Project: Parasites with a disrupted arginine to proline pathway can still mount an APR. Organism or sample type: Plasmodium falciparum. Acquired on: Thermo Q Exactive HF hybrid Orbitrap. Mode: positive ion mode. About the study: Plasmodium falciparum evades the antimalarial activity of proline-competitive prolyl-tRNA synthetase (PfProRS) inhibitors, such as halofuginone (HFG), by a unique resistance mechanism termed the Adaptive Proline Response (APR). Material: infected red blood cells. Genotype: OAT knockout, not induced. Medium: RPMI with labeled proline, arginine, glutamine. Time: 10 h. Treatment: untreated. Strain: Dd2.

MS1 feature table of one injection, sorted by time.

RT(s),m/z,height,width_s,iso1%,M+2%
304,122.097,6.1e5,2,-,-
304,391.053,4.9e5,26,-,-
304,446.053,1.2e6,26,-,-
304,711.068,1.1e6,26,-,-
304,285.046,6.3e5,26,-,-
304,709.071,6.2e5,26,-,-
304,497.059,5.2e5,27,-,-
304,130.159,5.1e5,4,-,-
304,393.050,4.8e5,26,-,-
305,158.027,1.9e6,1,-,-
305,118.065,8.1e5,1,-,-
306,158.027,2.1e6,3,-,-
306,216.085,1.3e6,6,-,-
306,141.000,7.6e5,4,-,-
306,177.043,5.8e5,1,-,-
306,124.087,3.7e6,2,-,-
307,444.056,1.1e6,26,-,-
307,165.113,9.8e5,2,-,-
307,179.040,7.7e5,11,-,-
307,338.049,2.2e6,26,-,-
307,143.118,9.2e5,5,-,-
307,448.050,7.7e5,26,-,-
307,177.043,7.7e5,5,-,-
307,122.097,7.3e5,3,-,-
307,342.043,7.2e5,23,-,-
307,339.288,4.2e5,3,-,-
307,283.049,4.0e5,27,-,-
308,100.076,2.7e6,2,-,-
308,143.118,9.3e5,2,9,-
308,165.113,9.1e5,1,-,-
308,122.097,7.5e5,5,9,-
308,118.065,7.4e5,2,-,-
308,336.052,1.2e6,23,-,-
308,717.060,5.6e5,23,-,-
308,340.046,1.7e6,26,-,-
309,118.065,6.9e5,2,-,-
309,442.059,4.8e5,23,-,-
309,713.065,1.3e6,26,-,-
311,158.027,1.7e6,5,-,-
311,720.553,5.4e5,2,42,16
311,692.521,1.7e6,2,43,10
311,718.537,7.7e5,2,41,-
311,690.505,5.5e5,3,48,-
311,173.021,7.5e5,1,-,-
311,653.550,5.1e5,5,52,-
312,625.518,3.0e6,4,45,-
312,339.288,1.9e6,4,23,-
312,627.534,1.9e6,4,40,-
312,623.502,1.2e6,4,45,-
312,651.533,8.7e5,3,48,-
312,98.984,5.0e5,2,-,-
312,313.273,4.4e5,4,24,-
312,775.546,2.4e6,3,42,-
312,773.531,1.3e6,3,53,-
312,771.515,9.8e5,4,50,-
312,141.000,6.7e5,5,-,-
312,261.036,5.1e5,2,-,-
313,591.534,1.6e6,3,41,9
313,589.518,1.3e6,3,44,-
313,794.590,1.0e6,4,54,-
313,777.563,5.8e5,3,53,27
313,786.526,4.5e5,3,41,-
313,98.984,4.1e5,2,-,-
313,587.503,4.0e5,3,49,-
313,790.557,3.0e6,4,45,-
313,749.530,2.2e6,3,48,-
313,573.487,2.2e6,4,44,-
313,764.541,1.9e6,3,47,-
313,549.487,1.8e6,3,39,6
313,788.542,1.6e6,3,45,-
313,597.487,1.2e6,4,45,-
313,493.388,1.1e6,3,37,7
313,563.502,1.0e6,4,44,-
313,747.516,9.7e5,3,43,-
313,467.372,9.6e5,3,32,-
313,762.525,6.3e5,3,46,-
313,337.273,6.2e5,3,-,-
313,647.390,4.6e5,3,28,-
313,118.065,7.7e5,2,-,-
314,268.103,2.1e6,4,12,-
315,186.221,1.9e6,6,-,-
315,158.027,2.0e6,2,-,-
315,141.000,7.6e5,4,-,-
315,74.096,3.9e5,9,-,-
316,100.075,3.2e6,1,-,-
316,616.175,8.1e5,23,-,-
316,300.201,6.6e5,6,13,-
316,283.174,4.6e5,6,15,-
317,100.075,3.3e6,1,-,-
317,158.027,2.4e6,3,-,-
317,250.987,1.1e6,4,-,-
318,216.085,1.4e6,6,-,-
318,269.976,4.4e5,8,-,-
319,186.222,1.5e6,11,-,-
319,100.075,3.1e6,1,-,-
320,250.987,1.4e6,3,-,-
320,100.075,3.6e6,2,-,-
321,196.169,3.4e6,11,-,-
321,74.096,5.1e5,21,-,-
322,279.093,1.2e6,88,19,-
323,250.987,1.8e6,2,-,-
323,118.065,9.9e5,8,-,-
323,163.133,5.0e5,25,-,-
324,100.076,3.7e6,4,-,-
324,527.402,4.8e5,3,54,-
324,171.149,3.9e5,21,-,-
324,263.073,4.0e5,11,-,-
325,158.027,2.8e6,5,6,-
325,216.085,1.6e6,12,-,-
325,141.000,9.3e5,15,-,-
325,250.987,2.2e6,3,-,-
327,265.003,5.4e5,15,-,-
328,250.987,2.4e6,2,-,-
328,172.133,9.2e5,17,10,-
328,194.154,4.2e5,18,-,-
328,118.065,1.0e6,10,-,-
330,137.046,1.6e6,2,-,-
330,195.088,7.2e5,27,-,-
330,284.098,1.3e6,5,10,-
330,236.114,4.2e5,21,14,-
331,100.076,3.7e6,2,-,-
331,196.170,3.8e6,13,-,-
331,194.154,4.0e5,13,-,-
331,100.075,3.8e6,3,-,-
332,216.085,1.3e6,2,-,-
332,152.057,1.6e6,6,-,-
332,197.173,5.7e5,22,8,-
332,163.133,4.8e5,5,-,-
332,549.415,4.5e5,3,65,-
333,774.541,1.5e6,3,48,-
333,780.588,2.9e6,3,50,-
333,158.027,2.6e6,8,-,-
334,216.085,1.5e6,2,-,-
334,141.000,8.8e5,1,-,-
334,174.038,6.8e5,1,-,-
334,197.173,5.1e5,4,-,-
334,750.541,3.5e6,4,46,-
334,778.572,3.0e6,4,48,-
335,158.027,2.1e6,1,-,-
335,748.525,1.9e6,3,49,-
335,216.085,1.4e6,3,-,-
335,100.075,3.2e6,2,-,-
335,172.133,6.2e5,1,-,-
335,790.536,1.2e6,4,47,-
335,344.227,7.7e5,6,-,-
335,186.221,5.8e5,4,-,-
336,724.526,3.6e6,3,44,10
336,100.075,3.3e6,2,-,-
336,792.552,1.9e6,4,54,-
336,174.038,1.5e6,2,-,-
336,722.510,3.9e5,3,40,-
337,141.000,8.6e5,5,-,-
337,794.568,1.9e6,3,47,20
337,174.038,1.7e6,2,6,-
337,172.133,6.0e5,4,-,-
337,730.574,8.2e5,3,45,10
337,754.573,7.9e5,3,44,9
337,728.558,7.3e5,2,40,-
337,762.504,5.8e5,3,50,-
337,754.536,5.0e5,3,53,-
337,325.087,4.6e5,4,10,-
338,100.075,2.9e6,2,-,-
338,136.062,1.3e6,1,-,-
339,100.075,3.1e6,2,-,-
339,174.038,1.3e6,3,-,-
340,158.027,1.9e6,2,-,-
340,702.542,9.7e5,3,43,9
340,136.062,3.2e6,2,-,-
340,216.085,1.1e6,1,-,-
340,141.000,7.3e5,3,-,-
341,196.169,3.3e6,1,-,-
341,100.075,3.1e6,2,-,-
341,82.726,4.0e5,4,-,-
341,730.537,8.7e5,4,45,-
342,732.552,1.3e6,4,48,11
342,172.133,4.8e5,2,-,-
342,79.836,7.5e5,2,-,-
342,100.075,3.2e6,2,-,-
342,577.518,4.9e5,4,41,-
342,728.521,4.0e5,4,39,-
343,216.085,1.2e6,4,-,-
343,79.836,4.3e5,3,-,-
344,196.169,3.2e6,2,-,-
344,704.521,1.9e6,3,42,8
344,712.490,4.5e5,6,41,-
344,118.065,8.4e5,1,-,-
344,702.505,5.1e5,3,42,-
344,158.027,2.1e6,2,6,-
344,172.133,5.0e5,2,-,-
345,118.065,7.6e5,1,-,-
345,196.169,3.3e6,1,-,-
345,688.490,1.4e6,3,40,-
345,692.522,1.0e6,4,48,11
345,686.474,6.0e5,4,46,-
345,216.085,1.3e6,3,-,-
346,339.288,9.6e5,3,22,-
347,100.075,3.3e6,5,-,-
347,196.169,3.4e6,3,14,1
347,300.289,2.8e6,4,21,2
347,662.474,8.9e5,3,37,-
347,118.065,8.3e5,3,-,-
347,788.542,3.1e6,4,44,-
347,346.310,3.1e6,5,25,3
347,124.087,2.9e6,7,-,-
347,332.330,2.1e6,3,23,2
347,790.558,1.4e6,4,43,9
347,786.526,1.1e6,5,45,-
347,172.133,6.7e5,4,-,-
347,163.133,4.9e5,4,-,-
348,593.441,4.0e5,3,59,-
348,368.424,2.3e6,6,26,-
348,784.510,4.1e5,5,45,-
349,216.085,1.2e6,2,-,-
349,158.027,2.0e6,6,-,-
349,141.000,7.9e5,12,-,-
349,762.526,8.7e5,4,47,-
350,358.367,3.4e6,5,23,2
350,299.161,5.1e5,4,13,-
350,732.552,2.0e6,3,44,12
350,304.299,1.9e6,3,22,-
350,172.133,6.7e5,2,-,-
350,730.537,5.4e5,4,40,-
350,615.178,3.9e5,6,-,-
351,197.173,5.1e5,1,-,-
351,100.075,3.6e6,3,-,-
352,196.169,3.9e6,9,-,-
352,124.087,2.8e6,4,-,-
352,242.284,6.4e5,4,16,-
352,340.393,4.9e5,5,-,-
352,216.085,1.3e6,3,-,-
352,118.065,8.8e5,7,-,-
352,289.292,1.4e6,2,-,-
353,124.087,2.6e6,1,-,-
353,244.263,2.0e6,4,17,-
353,388.253,6.8e5,5,18,-
353,197.173,5.2e5,2,-,-
353,124.087,2.8e6,2,-,-
353,172.133,7.2e5,4,-,-
353,330.336,7.0e5,7,20,-
353,163.133,4.8e5,3,-,-
354,100.075,3.6e6,3,-,-
354,74.096,4.3e5,12,-,-
354,197.173,5.3e5,6,-,-
355,112.050,7.0e5,4,5,-
355,318.278,2.0e6,7,23,2
355,330.299,8.3e5,7,23,-
355,258.279,7.6e5,5,17,-
355,163.133,5.2e5,2,-,-
355,258.108,4.1e5,4,11,-
355,124.087,2.6e6,3,-,-
355,312.362,1.0e6,4,21,-
355,172.133,6.9e5,2,-,-
356,100.075,3.6e6,4,-,-
356,186.221,8.2e5,3,-,-
356,172.133,7.0e5,5,-,-
357,302.305,2.3e6,7,19,-
357,349.329,6.4e5,9,13,-
357,636.423,5.1e5,4,48,-
357,304.284,4.6e5,16,-,-
358,202.216,8.2e5,7,-,-
358,74.096,4.6e5,5,-,-
358,348.325,2.5e6,9,-,-
358,124.087,2.5e6,2,-,-
358,634.407,8.5e5,4,36,-
358,334.273,4.6e5,7,21,-
359,195.088,5.6e5,52,-,-
359,272.294,4.9e5,8,19,-
359,231.170,4.5e5,6,13,-
359,199.189,6.6e5,2,-,-
360,230.248,1.1e6,6,17,-
360,284.331,9.2e5,5,18,-
360,118.065,8.3e5,6,-,-
361,608.392,1.9e6,4,34,8
361,217.154,8.0e5,7,14,-
361,630.373,4.3e5,3,34,-
362,124.087,2.5e6,3,-,-
362,163.133,5.4e5,7,-,-
362,100.075,3.8e6,2,7,-
362,158.027,2.8e6,10,7,-
362,216.085,1.6e6,14,-,-
362,141.000,9.6e5,9,-,-
362,118.065,8.8e5,5,-,-
363,131.162,3.1e6,5,4,-
363,244.263,1.5e6,5,-,-
363,320.258,7.4e5,5,-,-
363,186.226,4.3e5,7,-,-
363,112.050,4.0e6,1,-,-
364,100.075,3.7e6,6,-,-
364,320.294,2.9e6,6,25,3
364,746.568,8.8e5,4,44,15
364,768.550,7.6e5,4,49,11
364,172.133,6.2e5,4,-,-
364,594.376,5.7e5,3,31,7
364,197.173,5.6e5,8,9,-
364,74.096,4.5e5,3,-,-
364,266.074,3.0e6,2,-,-
364,158.027,2.0e6,1,-,-
365,558.318,1.7e6,3,29,7
365,203.139,7.7e5,2,-,-
365,182.985,4.7e5,2,-,-
365,118.065,8.2e5,1,-,-
366,141.000,7.7e5,4,-,-
366,487.178,4.0e6,3,20,4
366,74.096,4.5e5,4,-,-
366,289.292,3.2e6,1,8,-
366,556.302,1.1e6,3,33,-
366,509.160,1.0e6,3,18,-
366,554.287,9.5e5,3,34,-
367,163.133,5.0e5,4,-,-
367,306.242,1.1e6,6,20,2
367,432.279,5.7e5,5,-,-
367,118.065,8.5e5,4,-,-
368,100.075,3.6e6,1,-,-
368,124.087,2.5e6,2,-,-
368,182.985,5.1e5,2,-,-
368,508.303,1.6e6,3,24,3
368,172.133,6.2e5,2,-,-
368,197.173,5.7e5,2,-,-
368,163.133,5.1e5,2,-,-
368,241.079,4.4e5,6,10,-
369,199.188,7.9e5,19,-,-
369,203.139,1.8e6,4,11,-
370,203.139,1.7e6,4,-,-
370,197.173,5.4e5,1,-,-
371,100.075,3.8e6,8,-,-
371,187.225,2.6e6,3,-,-
371,124.087,2.3e6,2,-,-
371,163.133,5.9e5,6,-,-
371,365.104,4.7e5,7,16,-
372,228.098,1.4e6,2,-,-
372,118.065,7.8e5,5,-,-
372,197.173,5.4e5,4,-,-
372,194.154,4.3e5,3,-,-
372,187.225,2.4e6,2,-,-
372,124.087,2.1e6,1,-,-
373,216.085,1.3e6,6,-,-
373,455.188,3.2e6,3,18,2
373,250.079,2.1e6,4,9,-
373,228.098,1.5e6,2,11,-
373,144.982,1.1e6,2,-,-
373,113.054,5.3e5,3,9,8
374,194.115,4.5e5,6,-,-
374,292.226,1.3e6,6,-,-
374,172.133,5.4e5,4,-,-
374,182.985,6.0e5,3,-,-
374,141.958,4.9e5,3,-,-
374,194.154,4.2e5,3,-,-
374,362.304,4.0e5,13,-,-
375,552.329,4.3e5,4,31,5
375,141.000,6.4e5,1,-,-
376,197.173,4.7e5,2,11,-
376,144.982,3.7e6,3,5,45
376,118.065,7.2e5,1,-,-
376,369.383,5.7e5,4,23,-
377,141.000,6.4e5,2,-,-
377,197.173,5.7e5,8,-,-
377,299.305,4.1e5,4,23,-
377,187.225,2.2e6,1,-,-
377,130.159,2.7e6,2,-,-
377,170.081,5.1e5,4,-,-
378,112.050,1.2e6,2,-,-
378,194.115,6.1e5,4,-,-
378,194.154,4.0e5,2,-,-
378,100.075,3.7e6,3,-,-
378,172.133,5.4e5,2,-,-
378,170.081,5.3e5,4,10,-
378,74.096,4.9e5,6,-,-
378,158.027,2.2e6,4,6,-
378,163.133,5.3e5,3,-,-
378,127.073,8.2e5,4,-,-
379,235.180,3.9e6,6,15,-
379,141.000,7.9e5,3,-,-
379,144.982,2.4e6,3,-,-
380,172.133,4.6e5,1,-,-
380,100.076,3.5e6,2,7,-
380,172.133,4.5e5,2,-,-
381,158.027,1.8e6,3,-,-
381,216.085,1.2e6,22,-,-
381,141.000,7.0e5,10,-,-
382,124.087,2.1e6,2,-,-
382,144.982,1.9e6,1,-,-
382,100.075,3.7e6,3,-,-
382,130.159,2.0e6,1,-,-
382,236.114,6.2e5,18,-,-
382,502.292,4.4e5,3,31,-
382,163.133,5.6e5,3,-,-
382,194.154,4.3e5,7,16,-
382,278.211,1.4e6,5,20,-
383,144.982,2.0e6,3,-,-
384,100.076,3.2e6,2,-,-
384,187.225,1.7e6,1,-,-
384,163.133,5.5e5,2,-,-
384,251.175,1.1e6,4,14,-
385,203.052,5.6e5,1,-,-
385,158.027,1.9e6,3,-,-
385,197.173,5.5e5,4,-,-
385,144.982,1.6e6,3,-,-
386,100.076,3.7e6,3,-,-
386,203.053,1.1e6,1,-,-
386,74.096,5.3e5,8,-,-
